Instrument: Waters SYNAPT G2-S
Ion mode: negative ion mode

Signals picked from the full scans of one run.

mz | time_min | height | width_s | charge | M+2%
289.069 | 0.85 | 1.0e3 | 20 | - | -
180.912 | 0.91 | 9.5e2 | 57 | - | -
251.902 | 0.99 | 9.3e2 | 20 | - | -
151.887 | 0.99 | 9.2e2 | 15 | - | -
152.895 | 0.99 | 6.7e2 | 17 | - | -
275.900 | 0.99 | 5.4e2 | 17 | - | -
196.885 | 0.99 | 4.8e2 | 37 | - | -
213.002 | 1.05 | 1.0e3 | 20 | - | -
228.941 | 1.05 | 1.0e3 | 17 | - | -
289.936 | 1.05 | 8.4e2 | 17 | - | -
155.951 | 1.05 | 6.3e2 | 17 | - | -
245.947 | 1.05 | 5.2e2 | 28 | - | -
287.076 | 1.05 | 4.9e2 | 37 | - | -
418.989 | 1.05 | 4.0e2 | 17 | - | -
370.905 | 1.05 | 3.8e2 | 20 | - | -
339.919 | 1.05 | 2.7e2 | 23 | - | -
265.093 | 1.10 | 6.9e2 | 28 | - | -
302.975 | 1.10 | 4.8e2 | 36 | - | -
107.051 | 1.10 | 3.2e2 | 36 | - | -
151.001 | 1.10 | 3.2e2 | 20 | - | -
404.029 | 1.24 | 5.2e2 | 16 | - | -
257.078 | 1.32 | 1.0e3 | 16 | - | -
186.929 | 1.32 | 9.9e2 | 25 | - | -
140.047 | 1.32 | 7.1e2 | 20 | - | -
123.008 | 1.32 | 5.4e2 | 16 | - | -
411.110 | 1.32 | 3.1e2 | 28 | - | -
245.860 | 1.32 | 2.2e2 | 23 | - | -
109.029 | 1.38 | 8.2e2 | 13 | - | -
180.013 | 1.38 | 5.7e2 | 16 | - | -
306.139 | 1.38 | 4.0e2 | 20 | - | -
172.062 | 1.38 | 3.4e2 | 33 | - | -
216.034 | 1.46 | 9.7e2 | 12 | - | -
286.984 | 1.46 | 6.6e2 | 23 | - | -
215.054 | 1.46 | 6.3e2 | 37 | - | -
280.028 | 1.46 | 6.1e2 | 23 | - | -
121.029 | 1.46 | 5.6e2 | 28 | - | -
235.023 | 1.46 | 5.1e2 | 16 | - | -
383.058 | 1.46 | 4.7e2 | 28 | - | -
180.973 | 1.46 | 2.3e2 | 28 | - | -
232.998 | 1.52 | 9.6e2 | 20 | - | -
171.028 | 1.52 | 9.6e2 | 20 | - | -
102.056 | 1.52 | 8.4e2 | 16 | - | -
212.053 | 1.52 | 7.9e2 | 23 | - | -
515.195 | 1.52 | 7.1e2 | 25 | - | -
239.903 | 1.52 | 5.5e2 | 36 | - | -
248.962 | 1.52 | 4.7e2 | 28 | - | -
173.046 | 1.52 | 3.8e2 | 23 | - | -
195.913 | 1.52 | 3.3e2 | 23 | - | -
145.931 | 1.57 | 1.0e3 | 36 | - | -
112.986 | 1.57 | 5.6e2 | 28 | - | -
387.054 | 1.57 | 4.7e2 | 23 | - | -
143.035 | 1.65 | 1.0e3 | 28 | - | -
395.045 | 1.65 | 5.3e2 | 12 | - | -
235.926 | 1.65 | 5.0e2 | 32 | - | -
171.066 | 1.71 | 7.3e2 | 25 | - | -
211.072 | 1.71 | 4.5e2 | 20 | - | -
174.077 | 1.79 | 7.7e2 | 28 | - | -
265.057 | 1.79 | 6.8e2 | 17 | - | -
417.102 | 1.79 | 5.0e2 | 20 | - | -
377.107 | 1.85 | 1.0e3 | 17 | - | -
141.019 | 1.85 | 1.0e3 | 13 | - | -
124.016 | 1.85 | 9.9e2 | 25 | - | -
441.102 | 1.85 | 7.8e2 | 28 | - | -
273.096 | 1.93 | 6.6e2 | 24 | - | -
313.055 | 1.93 | 5.1e2 | 37 | - | -
254.085 | 1.99 | 1.0e3 | 37 | - | -
143.071 | 2.05 | 8.8e2 | 25 | - | -
180.066 | 2.05 | 7.8e2 | 24 | - | -
213.077 | 2.13 | 9.1e2 | 24 | - | -
463.217 | 2.19 | 9.7e2 | 42 | - | -
381.081 | 2.19 | 9.0e2 | 34 | - | -
287.149 | 2.19 | 8.4e2 | 32 | - | -
201.076 | 2.19 | 6.7e2 | 17 | - | -
459.185 | 2.19 | 5.6e2 | 37 | - | -
433.169 | 2.27 | 5.8e2 | 41 | - | -
513.193 | 2.27 | 5.6e2 | 66 | - | -
329.159 | 2.41 | 8.6e2 | 20 | - | -
209.082 | 2.41 | 6.9e2 | 45 | - | -
175.038 | 2.41 | 6.5e2 | 32 | - | -
153.092 | 2.47 | 7.8e2 | 32 | - | -
471.148 | 2.61 | 9.2e2 | 34 | - | -
245.139 | 2.61 | 8.5e2 | 29 | - | -
486.107 | 2.61 | 6.8e2 | 25 | - | -
463.086 | 2.61 | 5.2e2 | 37 | - | -
449.202 | 2.61 | 4.9e2 | 20 | - | -
307.117 | 2.61 | 4.5e2 | 57 | - | -
191.055 | 2.67 | 1.0e3 | 17 | - | -
283.117 | 2.67 | 9.4e2 | 20 | - | -
429.175 | 2.67 | 7.1e2 | 60 | - | -
205.049 | 2.75 | 7.6e2 | 32 | - | -
409.111 | 2.75 | 5.6e2 | 74 | - | -
569.131 | 2.95 | 7.6e2 | 17 | - | -
227.129 | 3.01 | 9.8e2 | 40 | - | -
469.169 | 3.01 | 7.3e2 | 65 | - | -
427.161 | 3.01 | 6.0e2 | 61 | - | -
251.092 | 3.09 | 8.4e2 | 13 | - | -
453.102 | 3.09 | 4.3e2 | 37 | - | -
171.102 | 3.14 | 9.5e2 | 17 | - | -
233.012 | 3.14 | 7.3e2 | 35 | - | -
315.181 | 3.14 | 6.0e2 | 25 | - | -
335.171 | 3.22 | 8.9e2 | 17 | - | -
289.165 | 3.22 | 4.8e2 | 17 | - | -
303.055 | 3.22 | 4.4e2 | 21 | - | -
461.202 | 3.22 | 4.1e2 | 117 | - | -
473.205 | 3.22 | 3.3e2 | 37 | - | -
445.170 | 3.28 | 9.3e2 | 57 | - | -
346.131 | 3.28 | 7.5e2 | 42 | - | -
465.099 | 3.28 | 6.0e2 | 24 | - | -
330.102 | 3.28 | 5.3e2 | 33 | - | -
465.136 | 3.28 | 4.2e2 | 28 | - | -
493.133 | 3.28 | 3.7e2 | 52 | - | -
335.122 | 3.36 | 7.4e2 | 15 | - | -
433.171 | 3.36 | 4.4e2 | 25 | - | -
229.109 | 3.36 | 4.0e2 | 28 | - | -
332.118 | 3.36 | 3.9e2 | 45 | - | -
185.118 | 3.42 | 6.9e2 | 20 | - | -
235.061 | 3.42 | 4.0e2 | 28 | - | -
269.101 | 3.42 | 3.7e2 | 57 | - | -
529.133 | 3.42 | 2.4e2 | 20 | - | -
362.155 | 3.48 | 8.6e2 | 41 | - | -
565.187 | 3.48 | 8.3e2 | 41 | - | -
451.123 | 3.48 | 6.1e2 | 45 | - | -
371.098 | 3.48 | 5.4e2 | 32 | - | -
261.075 | 3.48 | 2.3e2 | 53 | - | -
493.169 | 3.56 | 8.8e2 | 23 | - | -
384.137 | 3.56 | 7.7e2 | 28 | - | -
287.052 | 3.56 | 7.1e2 | 20 | - | -
269.139 | 3.56 | 6.6e2 | 28 | - | -
453.139 | 3.56 | 6.0e2 | 28 | - | -
102.957 | 3.56 | 2.8e2 | 37 | - | -
329.872 | 3.56 | 2.3e2 | 85 | - | -
217.049 | 3.62 | 1.0e3 | 17 | - | -
331.139 | 3.62 | 2.5e2 | 28 | - | -
331.121 | 3.70 | 5.2e2 | 40 | - | -
423.129 | 3.70 | 5.0e2 | 73 | - | -
254.925 | 3.70 | 4.8e2 | 85 | - | -
127.052 | 3.70 | 4.3e2 | 23 | - | -
469.132 | 3.70 | 4.1e2 | 20 | - | -
239.092 | 3.70 | 2.6e2 | 53 | - | -
513.170 | 3.70 | 2.3e2 | 28 | - | -
335.134 | 3.83 | 9.4e2 | 20 | - | -
411.126 | 3.83 | 9.2e2 | 23 | - | -
353.086 | 3.83 | 7.7e2 | 35 | - | -
249.115 | 3.83 | 4.8e2 | 32 | - | -
375.163 | 3.83 | 4.0e2 | 43 | - | -
304.914 | 3.83 | 3.3e2 | 153 | - | -
246.038 | 3.83 | 2.6e2 | 36 | - | -
274.885 | 3.83 | 2.1e2 | 43 | - | -
283.118 | 3.89 | 9.9e2 | 17 | - | -
303.088 | 3.89 | 6.6e2 | 28 | - | -
229.144 | 3.89 | 5.8e2 | 28 | - | -
186.929 | 3.89 | 5.6e2 | 40 | - | -
400.129 | 3.89 | 5.0e2 | 20 | - | -
181.087 | 3.89 | 3.1e2 | 32 | - | -
213.113 | 3.89 | 2.8e2 | 40 | - | -
483.187 | 3.89 | 2.2e2 | 40 | - | -
251.087 | 3.89 | 1.7e2 | 28 | - | -
389.217 | 3.95 | 1.0e3 | 17 | - | -
495.110 | 3.95 | 9.7e2 | 23 | - | -
201.113 | 3.95 | 9.3e2 | 20 | - | -
550.125 | 3.95 | 8.6e2 | 15 | - | -
311.148 | 3.95 | 7.2e2 | 28 | - | -
355.139 | 4.03 | 7.9e2 | 16 | - | -
617.105 | 4.03 | 4.7e2 | 28 | - | -
381.117 | 4.03 | 4.1e2 | 33 | - | -
483.136 | 4.03 | 2.9e2 | 20 | - | -
103.004 | 4.03 | 2.8e2 | 48 | - | -
559.073 | 4.03 | 2.2e2 | 28 | - | -
397.115 | 4.09 | 1.0e3 | 45 | - | -
287.150 | 4.09 | 8.5e2 | 28 | - | -
437.145 | 4.09 | 7.0e2 | 20 | - | -
242.997 | 4.09 | 5.8e2 | 25 | - | -
322.131 | 4.09 | 5.6e2 | 20 | - | -
473.185 | 4.09 | 5.2e2 | 56 | - | -
194.905 | 4.09 | 4.3e2 | 85 | - | -
407.850 | 4.09 | 3.8e2 | 53 | - | -
190.928 | 4.09 | 2.1e2 | 35 | - | -
421.113 | 4.17 | 8.6e2 | 16 | - | -
475.838 | 4.17 | 2.2e2 | 25 | - | -
453.140 | 4.22 | 8.8e2 | 45 | - | -
443.155 | 4.22 | 6.4e2 | 52 | - | -
384.934 | 4.22 | 4.4e2 | 63 | - | -
375.878 | 4.22 | 4.0e2 | 68 | - | -
452.923 | 4.22 | 3.7e2 | 56 | - | -
240.904 | 4.22 | 3.4e2 | 43 | - | -
539.248 | 4.30 | 9.6e2 | 28 | 1 | -
149.908 | 4.30 | 4.1e2 | 108 | - | -
515.210 | 4.30 | 3.4e2 | 32 | - | -
179.071 | 4.36 | 7.6e2 | 33 | - | -
496.189 | 4.36 | 3.4e2 | 15 | - | -
206.973 | 4.36 | 2.3e2 | 80 | - | -
445.171 | 4.42 | 5.5e2 | 32 | - | -
339.869 | 4.42 | 2.4e2 | 32 | - | -
377.181 | 4.50 | 9.3e2 | 24 | - | -
225.112 | 4.50 | 8.8e2 | 33 | - | -
143.936 | 4.50 | 2.8e2 | 116 | - | -
100.934 | 4.50 | 2.4e2 | 33 | - | -
102.972 | 4.50 | 2.4e2 | 41 | - | -
415.195 | 4.50 | 2.3e2 | 49 | - | -
118.927 | 4.50 | 1.9e2 | 73 | - | -
473.110 | 4.56 | 8.2e2 | 33 | - | -
412.204 | 4.56 | 6.6e2 | 25 | - | -
411.126 | 4.56 | 6.1e2 | 32 | - | -
453.172 | 4.56 | 5.4e2 | 65 | - | -
165.040 | 4.56 | 2.0e2 | 23 | - | -
285.134 | 4.64 | 9.9e2 | 28 | - | -
491.152 | 4.64 | 8.8e2 | 17 | - | -
327.145 | 4.64 | 8.4e2 | 36 | - | -
277.166 | 4.64 | 5.2e2 | 28 | - | -
407.134 | 4.64 | 4.0e2 | 56 | - | -
540.060 | 4.64 | 3.2e2 | 20 | - | -
479.152 | 4.64 | 2.0e2 | 40 | - | -
383.133 | 4.70 | 3.9e2 | 48 | - | -
334.133 | 4.70 | 3.6e2 | 33 | - | -
229.145 | 4.70 | 2.2e2 | 40 | - | -
685.091 | 4.83 | 9.1e2 | 33 | - | -
457.169 | 4.83 | 4.0e2 | 23 | - | -
240.905 | 4.97 | 3.4e2 | 73 | - | -
206.973 | 4.97 | 2.3e2 | 28 | - | -
181.991 | 4.97 | 1.9e2 | 33 | - | -
162.893 | 4.97 | 1.8e2 | 71 | - | -
101.941 | 5.03 | 9.7e2 | 64 | - | -
151.923 | 5.03 | 9.1e2 | 96 | - | -
243.880 | 5.03 | 6.0e2 | 129 | - | -
310.930 | 5.03 | 5.3e2 | 141 | - | -
317.880 | 5.03 | 4.5e2 | 93 | - | -
520.910 | 5.03 | 3.1e2 | 60 | - | -
389.182 | 5.03 | 2.9e2 | 45 | - | -
421.113 | 5.03 | 2.8e2 | 20 | - | -
245.896 | 5.03 | 2.2e2 | 23 | - | -
307.889 | 5.03 | 1.9e2 | 32 | - | -
362.153 | 5.03 | 1.6e2 | 28 | - | -
185.118 | 5.11 | 7.9e2 | 21 | - | -
254.927 | 5.11 | 4.3e2 | 51 | - | -
407.849 | 5.11 | 4.0e2 | 48 | - | -
465.846 | 5.11 | 3.7e2 | 28 | - | -
514.890 | 5.11 | 3.2e2 | 32 | - | -
443.863 | 5.11 | 2.8e2 | 40 | - | -
533.833 | 5.11 | 1.6e2 | 28 | - | -
229.017 | 5.16 | 9.3e2 | 12 | - | -
207.931 | 5.16 | 6.0e2 | 101 | - | -
378.918 | 5.16 | 5.9e2 | 64 | - | -
261.850 | 5.16 | 3.3e2 | 32 | - | -
321.182 | 5.16 | 2.5e2 | 25 | - | -
473.100 | 5.16 | 2.1e2 | 60 | - | -
415.156 | 5.24 | 8.6e2 | 36 | - | -
341.158 | 5.24 | 6.8e2 | 28 | - | -
146.938 | 5.24 | 4.3e2 | 68 | - | -
186.930 | 5.24 | 3.6e2 | 48 | - | -
211.908 | 5.24 | 3.4e2 | 33 | - | -
565.189 | 5.24 | 2.8e2 | 25 | - | -
271.875 | 5.24 | 2.6e2 | 84 | - | -
446.905 | 5.24 | 2.4e2 | 68 | - | -
396.890 | 5.24 | 2.0e2 | 56 | - | -
289.885 | 5.30 | 9.3e2 | 76 | - | -
452.922 | 5.30 | 4.1e2 | 81 | - | -
501.090 | 5.30 | 3.8e2 | 20 | - | -
453.177 | 5.30 | 3.6e2 | 52 | - | -
429.137 | 5.30 | 3.5e2 | 33 | - | -
588.898 | 5.30 | 2.5e2 | 40 | - | -
248.909 | 5.30 | 2.3e2 | 32 | - | -
117.936 | 5.30 | 1.9e2 | 36 | - | -
397.859 | 5.36 | 5.5e2 | 48 | - | -
365.885 | 5.36 | 4.4e2 | 49 | - | -
420.841 | 5.36 | 2.5e2 | 45 | - | -
166.910 | 5.36 | 1.8e2 | 23 | - | -
114.988 | 5.36 | 1.6e2 | 25 | - | -
146.961 | 5.44 | 8.6e2 | 76 | - | -
525.235 | 5.44 | 4.1e2 | 20 | - | -
317.879 | 5.44 | 3.5e2 | 60 | - | -
149.908 | 5.44 | 3.0e2 | 40 | - | -
158.979 | 5.44 | 2.2e2 | 40 | - | -
582.883 | 5.44 | 1.8e2 | 28 | - | -
187.099 | 5.44 | 1.7e2 | 21 | - | -
180.973 | 5.50 | 9.1e2 | 64 | - | -
163.941 | 5.50 | 3.1e2 | 60 | - | -
352.853 | 5.50 | 3.0e2 | 63 | - | -
329.874 | 5.50 | 2.8e2 | 41 | - | -
238.932 | 5.50 | 2.1e2 | 64 | - | -
159.893 | 5.50 | 2.1e2 | 64 | - | -
289.066 | 5.57 | 7.0e2 | 53 | - | -
499.179 | 5.57 | 3.7e2 | 20 | - | -
297.900 | 5.57 | 3.0e2 | 56 | - | -
150.915 | 5.57 | 2.6e2 | 68 | - | -
339.866 | 5.63 | 5.7e2 | 35 | - | -
435.129 | 5.71 | 7.2e2 | 17 | - | -
291.884 | 5.71 | 2.0e2 | 32 | - | -
167.918 | 5.77 | 3.6e2 | 174 | - | -
200.882 | 5.77 | 2.3e2 | 43 | - | -
477.130 | 5.83 | 1.0e3 | 20 | - | -
274.885 | 5.83 | 2.6e2 | 68 | - | -
473.237 | 5.91 | 1.0e3 | 20 | - | -
451.156 | 5.91 | 7.9e2 | 28 | - | -
253.106 | 5.91 | 6.4e2 | 37 | - | -
190.929 | 5.91 | 3.3e2 | 40 | - | -
401.182 | 5.97 | 1.0e3 | 65 | - | -
461.204 | 5.97 | 9.2e2 | 28 | - | -
481.128 | 5.97 | 7.1e2 | 20 | - | -
349.150 | 5.97 | 5.4e2 | 17 | - | -
447.166 | 6.05 | 9.2e2 | 57 | - | -
641.188 | 6.05 | 9.0e2 | 40 | - | -
429.138 | 6.05 | 8.3e2 | 17 | - | -
407.191 | 6.05 | 7.9e2 | 28 | - | -
511.181 | 6.05 | 7.4e2 | 25 | - | -
267.160 | 6.05 | 6.4e2 | 45 | - | -
615.169 | 6.05 | 5.0e2 | 32 | - | -
241.145 | 6.05 | 4.4e2 | 32 | - | -
447.130 | 6.05 | 3.5e2 | 28 | - | -
185.119 | 6.10 | 8.9e2 | 20 | - | -
337.092 | 6.10 | 7.4e2 | 13 | - | -
479.155 | 6.10 | 5.3e2 | 20 | - | -
565.187 | 6.18 | 6.3e2 | 29 | - | -
421.152 | 6.18 | 5.9e2 | 17 | - | -
521.162 | 6.18 | 4.7e2 | 44 | - | -
423.166 | 6.24 | 8.8e2 | 29 | - | -
231.051 | 6.24 | 8.4e2 | 20 | - | -
477.174 | 6.30 | 6.8e2 | 33 | - | -
266.019 | 6.30 | 6.0e2 | 20 | - | -
501.235 | 6.30 | 4.6e2 | 37 | - | -
543.246 | 6.30 | 2.9e2 | 42 | - | -
239.087 | 6.38 | 7.4e2 | 25 | - | -
285.170 | 6.38 | 5.1e2 | 54 | - | -
449.238 | 6.38 | 4.9e2 | 45 | - | -
399.201 | 6.38 | 4.4e2 | 70 | - | -
547.275 | 6.38 | 4.1e2 | 29 | - | -
295.155 | 6.44 | 1.0e3 | 32 | - | -
577.226 | 6.44 | 8.4e2 | 29 | - | -
531.282 | 6.44 | 6.7e2 | 49 | - | -
359.171 | 6.44 | 6.7e2 | 41 | - | -
469.206 | 6.44 | 4.4e2 | 42 | - | -
315.181 | 6.52 | 8.9e2 | 61 | - | -
131.035 | 6.52 | 8.2e2 | 24 | - | -
157.014 | 6.52 | 7.2e2 | 49 | - | -
299.186 | 6.52 | 7.0e2 | 69 | - | -
286.167 | 6.52 | 4.3e2 | 29 | - | -
533.295 | 6.58 | 9.7e2 | 29 | - | -
255.160 | 6.58 | 8.0e2 | 45 | - | -
387.238 | 6.58 | 8.0e2 | 29 | - | -
469.173 | 6.58 | 6.1e2 | 25 | - | -
297.170 | 6.58 | 6.0e2 | 89 | - | -
460.228 | 6.58 | 4.8e2 | 49 | - | -
552.245 | 6.66 | 7.8e2 | 20 | - | -
427.233 | 6.66 | 7.5e2 | 45 | - | -
553.263 | 6.66 | 7.4e2 | 24 | - | -
371.244 | 6.66 | 4.8e2 | 54 | - | -
485.204 | 6.66 | 3.7e2 | 54 | - | -
519.317 | 6.72 | 8.4e2 | 20 | - | -
499.256 | 6.72 | 6.5e2 | 45 | - | -
475.256 | 6.72 | 5.3e2 | 42 | - | -
367.212 | 6.78 | 9.0e2 | 37 | - | -
497.275 | 6.78 | 8.3e2 | 74 | - | -
491.285 | 6.78 | 6.2e2 | 37 | - | -
401.221 | 6.78 | 5.8e2 | 45 | - | -
537.270 | 6.78 | 4.8e2 | 40 | - | -
501.270 | 6.78 | 4.3e2 | 69 | - | -
323.149 | 6.78 | 3.9e2 | 37 | - | -
151.924 | 6.78 | 3.7e2 | 49 | - | -
503.286 | 6.86 | 5.1e2 | 29 | - | -
253.144 | 6.86 | 5.1e2 | 33 | - | -
519.185 | 6.86 | 4.6e2 | 37 | - | -
242.943 | 6.86 | 4.1e2 | 64 | - | -
485.278 | 6.86 | 3.8e2 | 42 | - | -
467.214 | 6.92 | 8.8e2 | 25 | - | -
405.251 | 6.92 | 7.3e2 | 17 | - | -
353.199 | 6.92 | 6.8e2 | 41 | - | -
402.194 | 6.92 | 3.7e2 | 37 | - | -
495.260 | 7.00 | 1.0e3 | 37 | - | -
584.233 | 7.00 | 4.9e2 | 32 | - | -
599.211 | 7.06 | 9.6e2 | 28 | - | -
341.197 | 7.06 | 6.9e2 | 20 | - | -
443.264 | 7.06 | 6.8e2 | 32 | - | -
239.076 | 7.06 | 4.3e2 | 37 | - | -
455.265 | 7.06 | 4.2e2 | 32 | - | -
489.214 | 7.14 | 7.8e2 | 53 | - | -
433.243 | 7.14 | 4.9e2 | 28 | - | -
367.176 | 7.14 | 4.4e2 | 73 | - | -
212.003 | 7.14 | 3.8e2 | 48 | - | -
445.245 | 7.20 | 1.0e3 | 40 | - | -
485.239 | 7.20 | 9.6e2 | 70 | - | -
369.228 | 7.20 | 7.4e2 | 61 | - | -
417.249 | 7.20 | 5.2e2 | 45 | - | -
503.322 | 7.20 | 5.1e2 | 25 | - | -
267.160 | 7.20 | 3.9e2 | 24 | - | -
378.918 | 7.20 | 2.1e2 | 37 | - | -
365.164 | 7.26 | 7.4e2 | 28 | - | -
353.234 | 7.26 | 5.6e2 | 40 | - | -
446.247 | 7.26 | 5.1e2 | 25 | - | -
501.307 | 7.26 | 3.9e2 | 37 | - | -
453.249 | 7.26 | 3.8e2 | 49 | - | -
381.191 | 7.26 | 3.6e2 | 33 | - | -
183.139 | 7.26 | 3.4e2 | 53 | - | -
457.280 | 7.26 | 3.0e2 | 48 | - | -
255.160 | 7.34 | 7.8e2 | 28 | - | -
447.259 | 7.34 | 5.0e2 | 28 | - | -
469.281 | 7.34 | 4.1e2 | 48 | - | -
200.881 | 7.34 | 3.1e2 | 57 | - | -
243.160 | 7.40 | 1.0e3 | 24 | - | -
351.164 | 7.40 | 8.6e2 | 53 | - | -
225.060 | 7.40 | 8.1e2 | 60 | - | -
611.380 | 7.40 | 7.5e2 | 28 | - | -
